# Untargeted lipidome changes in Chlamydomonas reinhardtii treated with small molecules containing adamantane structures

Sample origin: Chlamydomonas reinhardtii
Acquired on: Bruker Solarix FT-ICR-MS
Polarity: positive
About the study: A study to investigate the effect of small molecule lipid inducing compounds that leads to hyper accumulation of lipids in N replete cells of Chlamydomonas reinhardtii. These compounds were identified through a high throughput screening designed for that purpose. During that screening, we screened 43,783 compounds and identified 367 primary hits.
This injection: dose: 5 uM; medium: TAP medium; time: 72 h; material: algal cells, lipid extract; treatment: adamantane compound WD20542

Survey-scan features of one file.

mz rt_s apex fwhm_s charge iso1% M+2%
1647.483 1416 3.8e6 14 1 71 39
1631.964 1416 3.1e6 11 1 72 -
1645.797 1416 2.5e6 7 - - -
1512.900 1416 2.4e6 5 - - -
820.007 1416 2.4e6 8 2 106 -
964.498 1416 2.0e6 4 - - -
1732.138 1416 1.7e6 5 - - -
1681.073 1417 6.0e6 8 1 90 -
1731.701 1417 3.3e6 3 1 66 -
575.459 1417 2.0e6 7 - - -
1732.816 1417 3.4e6 4 - - -
1087.457 1417 3.0e6 7 1 68 -
1089.412 1417 1.8e6 7 - - -
1087.414 1418 4.2e6 9 - - -
756.529 1418 3.2e6 8 - - -
1771.101 1418 3.1e6 9 1 103 63
1088.307 1418 2.4e6 41 - - -
1652.023 1418 2.1e6 11 - - -
1173.620 1418 1.7e6 38 - - -
754.483 1419 7.2e6 7 - - -
1482.953 1419 1.8e6 13 - - -
311.545 1419 2.8e6 6 3 50 -
939.483 1419 1.9e6 16 - - -
467.344 1419 1.7e6 12 - - -
1810.785 1421 6.3e6 11 - - -
467.360 1421 3.7e6 13 - - -
297.880 1421 2.7e6 15 - - -
233.652 1421 1.7e6 13 - - -
905.403 1421 1.7e6 15 - - -
311.530 1421 3.3e6 15 3 56 -
1851.905 1421 2.9e6 12 - - -
233.657 1421 2.4e6 12 - - -
311.538 1421 2.2e6 13 - - -
1851.488 1421 1.9e6 9 1 83 -
939.578 1422 2.6e6 14 1 60 -
867.521 1422 2.1e6 14 - - -
1788.230 1422 2.0e6 7 1 68 -
978.498 1422 2.0e6 36 - - -
446.805 1423 6.0e6 37 2 67 -
1809.781 1423 5.5e6 8 - - -
311.546 1423 3.2e6 9 - - -
1809.417 1423 3.2e6 14 2 298 -
467.863 1423 2.0e6 13 - - -
1635.042 1423 1.8e6 9 1 110 88
964.522 1423 1.7e6 7 - - -
1851.036 1423 5.1e6 11 1 96 68
1932.345 1423 4.9e6 27 - - -
1662.053 1423 3.9e6 17 - - -
924.703 1423 2.6e6 30 1 65 -
1852.908 1423 1.8e6 8 - - -
1812.928 1424 5.6e6 13 - - -
768.585 1424 3.8e6 15 1 50 -
1851.178 1424 3.4e6 10 1 117 -
768.562 1424 3.3e6 15 - - -
1615.854 1424 2.9e6 7 1 131 74
1811.786 1425 5.1e6 13 1 56 25
1850.904 1425 2.9e6 11 - - -
740.528 1425 2.4e6 11 1 39 -
468.299 1425 2.0e6 13 - - -
960.603 1425 1.8e6 6 - - -
1661.049 1425 3.4e6 17 - - -
1484.871 1425 1.9e6 13 - - -
446.766 1426 7.1e6 18 2 63 -
1087.399 1426 3.7e6 15 1 71 42
937.595 1426 3.0e6 5 - - -
1663.054 1426 3.0e6 15 1 60 -
963.526 1426 2.8e6 10 - - -
934.311 1426 2.6e6 10 1 53 -
768.524 1426 2.4e6 15 - - -
834.588 1426 1.7e6 13 1 65 -
750.513 1427 5.5e6 11 1 50 -
752.530 1427 5.0e6 4 1 50 -
796.574 1427 4.5e6 11 1 47 -
1781.998 1427 3.0e6 17 1 46 -
1924.048 1427 2.8e6 13 - - -
734.522 1427 2.7e6 5 1 53 -
1809.654 1427 2.7e6 12 1 132 106
1657.078 1427 1.8e6 9 1 113 -
446.712 1427 1.7e6 17 - - -
1683.086 1427 7.3e6 10 1 96 54
1641.771 1427 7.2e6 4 - - -
895.302 1427 5.3e6 37 1 36 -
297.838 1427 2.6e6 36 3 59 -
840.566 1427 2.4e6 9 1 66 -
960.639 1427 2.0e6 11 1 60 -
1789.591 1427 1.8e6 5 - - -
767.524 1428 4.3e6 11 - - -
1644.780 1428 4.1e6 5 - - -
1645.862 1428 3.8e6 9 - - -
1673.014 1428 3.5e6 13 1 61 -
447.749 1428 3.5e6 37 - - -
885.317 1428 2.8e6 14 1 60 -
749.516 1428 1.9e6 13 - - -
1778.708 1429 5.6e6 10 - - -
442.735 1429 5.1e6 15 2 53 -
1514.924 1429 4.5e6 9 1 86 -
776.588 1429 4.5e6 10 - - -
442.752 1429 3.2e6 13 2 53 -
1767.010 1429 3.0e6 11 - - -
1644.536 1429 2.7e6 19 1 104 75
578.494 1429 2.3e6 11 - - -
924.611 1429 1.9e6 25 - - -
960.536 1429 1.9e6 11 - - -
383.248 1429 1.8e6 11 - - -
1641.460 1429 7.8e6 13 1 108 68
766.428 1429 5.0e6 11 1 42 -
1764.006 1429 5.0e6 11 1 131 -
1769.996 1429 2.9e6 9 1 120 74
577.444 1429 2.8e6 11 1 41 -
458.745 1429 2.5e6 29 2 64 -
821.013 1429 2.3e6 12 2 121 -
796.529 1429 2.2e6 8 - - -
442.772 1429 1.7e6 15 2 64 -
917.390 1430 5.4e6 29 1 62 21
1515.019 1430 5.2e6 7 1 83 38
752.477 1430 5.0e6 17 1 47 -
577.479 1430 4.6e6 9 1 48 -
734.472 1430 2.4e6 17 1 51 -
1642.242 1430 1.8e6 8 - - -
1780.996 1431 6.9e6 16 - - -
767.548 1431 4.9e6 12 1 32 -
1778.377 1431 3.6e6 15 1 80 50
1777.373 1431 2.7e6 15 3 173 -
917.524 1431 7.6e6 7 - - -
1670.057 1431 3.9e6 13 - - -
376.272 1431 2.0e6 15 - - -
1146.587 1431 1.9e6 47 - - -
1642.740 1432 7.1e6 6 1 71 -
778.582 1432 3.4e6 8 - - -
297.854 1432 1.8e6 16 3 61 -
753.541 1433 3.4e6 7 - - -
734.550 1433 4.9e6 19 1 48 -
871.499 1433 3.4e6 3 - - -
734.526 1433 3.0e6 8 - - -
893.175 1433 2.3e6 30 1 86 -
1667.983 1433 2.2e6 13 - - -
1172.617 1433 2.0e6 40 - - -
776.585 1434 6.3e6 20 - - -
1671.062 1434 4.4e6 23 - - -
1087.305 1434 3.1e6 38 - - -
1924.059 1434 2.8e6 11 - - -
892.987 1434 2.0e6 23 - - -
1086.527 1434 1.8e6 26 - - -
1784.676 1434 1.8e6 9 - - -
752.536 1435 5.0e6 15 - - -
1784.972 1436 4.6e6 17 - - -
766.490 1436 3.5e6 5 - - -
1944.928 1436 2.9e6 19 - - -
446.225 1436 2.8e6 19 - - -
893.986 1436 2.8e6 21 1 34 -
1483.869 1436 2.2e6 23 1 101 60
892.357 1437 6.0e6 17 - - -
298.164 1437 3.0e6 35 - - -
223.381 1437 2.6e6 35 - - -
223.376 1437 2.4e6 34 - - -
894.022 1437 2.3e6 17 1 33 -
892.423 1437 7.9e6 26 - - -
951.570 1437 2.1e6 39 1 80 50
1340.253 1437 1.9e6 11 2 109 -
297.844 1438 4.4e6 35 3 50 -
2233.498 1438 2.5e6 4 - - -
951.469 1438 2.0e6 31 - - -
979.608 1438 1.7e6 36 - - -
297.830 1439 4.7e6 33 - - -
448.229 1439 2.2e6 35 2 35 -
1791.994 1439 2.1e6 25 - - -
2233.187 1439 2.0e6 5 1 113 -
893.872 1439 4.9e6 20 1 34 -
897.491 1439 4.6e6 18 1 28 -
1928.190 1439 4.2e6 24 - - -
1936.522 1440 5.6e6 26 - - -
892.866 1440 3.4e6 19 - - -
446.790 1441 4.2e6 19 2 61 -
777.945 1441 3.6e6 3 - - -
1555.178 1441 2.4e6 7 - - -
778.556 1441 2.4e6 14 - - -
1790.372 1441 2.2e6 21 - - -
978.605 1441 2.2e6 39 - - -
777.465 1441 2.1e6 19 - - -
1145.585 1441 1.9e6 49 - - -
777.361 1441 1.9e6 9 - - -
894.245 1442 3.6e6 16 1 51 -
1789.866 1442 3.5e6 3 - - -
1087.420 1442 2.3e6 8 1 79 -
1785.862 1443 6.9e6 3 - - -
777.589 1443 3.8e6 26 - - -
777.865 1444 4.5e6 11 2 95 -
1924.024 1444 2.9e6 21 - - -
776.542 1445 5.7e6 17 1 52 -
1556.207 1445 4.4e6 11 1 107 69
1484.968 1445 3.6e6 23 1 78 -
778.577 1445 2.8e6 5 - - -
892.428 1445 2.8e6 5 - - -
1786.135 1445 2.2e6 6 - - -
778.098 1446 4.7e6 11 2 90 -
1087.481 1446 4.1e6 15 1 71 -
1555.106 1446 3.2e6 5 - - -
1556.545 1446 2.7e6 5 - - -
721.452 1446 2.5e6 6 1 68 -
680.420 1446 2.1e6 11 - - -
665.430 1446 2.0e6 8 - - -
518.763 1446 1.8e6 10 3 108 -
663.355 1447 7.7e6 12 1 45 -
680.439 1447 6.7e6 9 1 50 -
1647.488 1447 4.7e6 9 1 141 -
331.703 1447 2.6e6 12 2 46 -
722.516 1447 2.3e6 11 1 52 -
823.905 1447 1.9e6 6 2 138 -
331.717 1447 1.8e6 7 - - -
1613.956 1447 6.9e6 8 1 113 90
1940.684 1447 4.7e6 13 - - -
1483.965 1447 3.3e6 32 - - -
680.376 1447 2.3e6 12 1 49 -
607.381 1447 2.2e6 13 - - -
1342.517 1447 2.1e6 11 1 100 -
1512.984 1447 1.7e6 11 - - -
1509.977 1448 4.5e6 12 1 92 70
1649.149 1448 4.4e6 5 - - -
1928.179 1448 4.2e6 53 - - -
1642.697 1448 2.9e6 4 - - -
1811.706 1448 2.0e6 5 1 132 105
1486.972 1448 1.9e6 18 - - -
1434.981 1449 6.4e6 8 1 96 51
939.524 1449 6.2e6 7 1 67 -
960.536 1449 5.8e6 9 - - -
776.564 1449 5.2e6 7 - - -
1601.911 1449 4.0e6 9 1 117 90
939.429 1449 3.3e6 10 1 83 -
704.510 1449 3.3e6 7 1 57 -
1650.497 1449 3.3e6 11 1 47 -
1597.001 1449 2.7e6 9 1 116 -
1526.622 1449 2.4e6 7 1 96 -
607.366 1449 2.2e6 6 - - -
777.508 1449 2.2e6 4 - - -
939.350 1449 1.9e6 10 1 68 -
386.323 1449 1.7e6 7 - - -
386.286 1449 4.7e6 7 2 49 -
1558.694 1449 4.0e6 5 1 41 -
575.495 1449 3.8e6 9 1 50 -
1270.924 1449 2.7e6 11 1 85 -
1436.904 1449 2.5e6 8 1 48 -
776.519 1449 2.0e6 9 - - -
480.282 1449 1.7e6 8 - - -
1932.319 1450 5.0e6 13 - - -
386.278 1450 4.5e6 7 2 47 -
960.454 1450 3.0e6 9 1 59 -
1532.044 1450 2.8e6 7 1 76 45
748.460 1450 2.8e6 9 - - -
575.475 1450 2.4e6 11 - - -
633.498 1450 2.4e6 10 - - -
1296.855 1450 2.4e6 9 1 88 49
886.497 1450 2.0e6 8 - - -
773.640 1450 1.8e6 6 - - -
734.539 1450 1.8e6 9 - - -
876.648 1450 1.7e6 17 1 87 -
1383.897 1451 4.1e6 10 1 109 67
1531.929 1451 3.7e6 7 1 106 -
748.417 1451 2.8e6 13 - - -
1690.820 1451 2.8e6 5 - - -
941.523 1451 2.6e6 7 - - -
1087.429 1451 2.4e6 6 - - -
752.559 1451 3.7e6 7 - - -
961.539 1451 3.4e6 9 - - -
1812.770 1451 2.4e6 6 - - -
886.620 1451 2.0e6 12 - - -
1763.007 1451 1.7e6 9 - - -
1632.977 1452 7.8e6 10 1 117 83
1495.020 1452 5.6e6 7 1 101 51
1813.077 1452 5.0e6 11 1 78 45
910.585 1452 4.5e6 5 - - -
1296.940 1452 3.6e6 11 1 97 -
1599.023 1452 3.1e6 19 - - -
1690.937 1452 2.9e6 5 1 82 -
918.524 1452 2.8e6 4 - - -
926.720 1452 2.7e6 12 1 63 -
911.535 1452 2.5e6 7 - - -
1213.034 1452 2.3e6 11 1 80 -
1641.889 1452 2.3e6 3 - - -
1690.574 1452 2.2e6 9 1 91 58
1632.742 1452 1.9e6 4 1 98 88
1811.759 1452 1.9e6 4 3 215 -
1394.007 1452 1.8e6 5 1 107 -
1651.823 1452 1.7e6 5 - - -
748.495 1453 7.7e6 9 1 51 -
869.453 1453 7.5e6 12 1 70 -
714.492 1453 2.7e6 9 1 41 -
434.738 1453 2.6e6 10 2 66 -
1647.914 1453 2.4e6 4 - - -
1088.432 1453 2.1e6 5 - - -
721.451 1453 1.7e6 3 - - -
1648.920 1453 6.8e6 5 1 83 56
869.497 1453 6.0e6 10 - - -
1936.491 1453 5.6e6 13 - - -
869.387 1453 5.6e6 10 1 62 -
730.441 1453 5.0e6 14 1 52 -
634.530 1453 3.5e6 15 - - -
910.459 1453 3.0e6 9 1 49 -
365.252 1453 2.1e6 12 2 54 -
704.487 1453 2.1e6 8 - - -
599.478 1453 2.0e6 7 - - -
731.513 1454 5.2e6 7 - - -
910.534 1454 4.7e6 9 - - -
1632.861 1454 3.5e6 6 - - -
1633.088 1454 2.3e6 11 1 97 61
1812.931 1454 2.2e6 5 1 93 -
370.252 1454 2.1e6 10 - - -
1554.099 1454 1.8e6 13 - - -
1479.882 1455 3.0e6 6 1 93 -
887.545 1455 2.9e6 23 - - -
1944.894 1455 2.9e6 13 - - -
1634.870 1455 2.8e6 7 - - -
740.399 1455 6.7e6 11 1 46 -
870.500 1455 4.7e6 7 - - -
1600.032 1455 3.0e6 17 1 61 -
599.494 1455 2.6e6 12 1 44 -
788.580 1455 2.3e6 8 - - -
936.327 1456 5.7e6 6 - - -
1658.864 1456 5.0e6 11 1 106 49
1479.975 1456 4.9e6 9 1 103 50
370.232 1456 3.3e6 12 2 44 -
187.333 1456 2.1e6 17 - - -
1343.744 1456 1.7e6 5 - - -
740.446 1457 7.3e6 22 1 41 -
234.156 1457 4.6e6 6 - - -
1418.965 1457 3.7e6 25 1 101 55
1658.526 1457 3.5e6 16 1 97 57
941.420 1457 2.6e6 23 1 53 -
468.390 1457 2.8e6 8 - - -
1418.871 1457 2.6e6 5 1 80 -
1533.798 1458 2.6e6 5 - - -
1553.096 1458 1.8e6 13 - - -
1940.713 1459 4.6e6 25 - - -
312.246 1459 3.2e6 6 - - -
1758.627 1459 3.1e6 13 - - -
187.336 1459 3.0e6 4 - - -
927.961 1459 1.9e6 15 2 57 -
156.109 1459 1.8e6 6 - - -
1856.734 1459 4.2e6 7 - - -
1661.974 1459 2.2e6 8 - - -
187.327 1459 2.1e6 5 - - -
2217.345 1459 1.9e6 11 - - -
312.256 1460 4.8e6 11 3 51 -
234.167 1460 4.3e6 9 - - -
234.411 1460 4.0e6 14 - - -
577.496 1460 2.2e6 13 1 54 -
470.761 1460 1.8e6 15 - - -
941.594 1461 7.8e6 15 1 57 21
312.552 1461 4.9e6 14 - - -
577.510 1461 3.1e6 17 1 45 -
927.459 1461 2.0e6 14 - - -
936.983 1461 1.9e6 4 - - -
2315.190 1461 1.8e6 3 - - -
577.484 1461 1.7e6 6 - - -
937.879 1461 1.7e6 9 - - -
941.493 1461 4.8e6 17 - - -
814.481 1461 3.5e6 21 - - -
950.583 1461 2.6e6 9 1 62 -
1859.063 1461 2.0e6 8 - - -
234.419 1461 1.8e6 13 - - -
757.348 1461 1.7e6 7 - - -
469.306 1462 6.0e6 15 - - -
684.189 1462 4.2e6 23 1 59 51
937.277 1462 2.6e6 17 - - -
2216.844 1462 1.9e6 8 - - -
2315.966 1463 2.5e6 10 - - -
187.341 1463 2.1e6 11 - - -
252.200 1463 2.1e6 13 - - -
2316.470 1463 1.9e6 7 - - -
234.174 1463 3.6e6 9 - - -
942.496 1463 2.5e6 15 - - -
1936.515 1464 5.6e6 41 - - -
939.612 1464 5.0e6 6 - - -
234.406 1464 3.8e6 15 - - -
312.239 1464 3.4e6 13 3 35 -
941.553 1464 3.3e6 5 - - -
187.336 1464 3.2e6 7 - - -
936.195 1464 2.9e6 12 - - -
156.110 1464 2.3e6 10 - - -
187.331 1464 2.1e6 11 - - -
940.548 1464 2.1e6 13 - - -
663.416 1464 2.0e6 5 - - -
1535.835 1464 2.0e6 5 - - -
815.484 1464 2.0e6 20 - - -
684.166 1464 1.9e6 4 - - -
936.125 1464 1.8e6 15 1 55 -
234.156 1465 7.4e6 13 - - -
645.521 1465 2.2e6 5 - - -
378.806 1465 2.0e6 17 - - -
252.190 1465 4.6e6 19 - - -
468.766 1465 3.9e6 16 - - -
936.896 1465 3.3e6 10 - - -
187.327 1465 2.9e6 9 - - -
252.212 1466 2.5e6 10 - - -
756.670 1466 2.2e6 6 - - -
1854.872 1467 5.6e6 5 - - -
468.266 1467 6.8e6 16 - - -
312.194 1467 5.3e6 14 3 46 -
1658.832 1467 2.4e6 3 - - -
378.305 1468 6.8e6 16 - - -
1790.123 1468 5.3e6 12 1 109 -
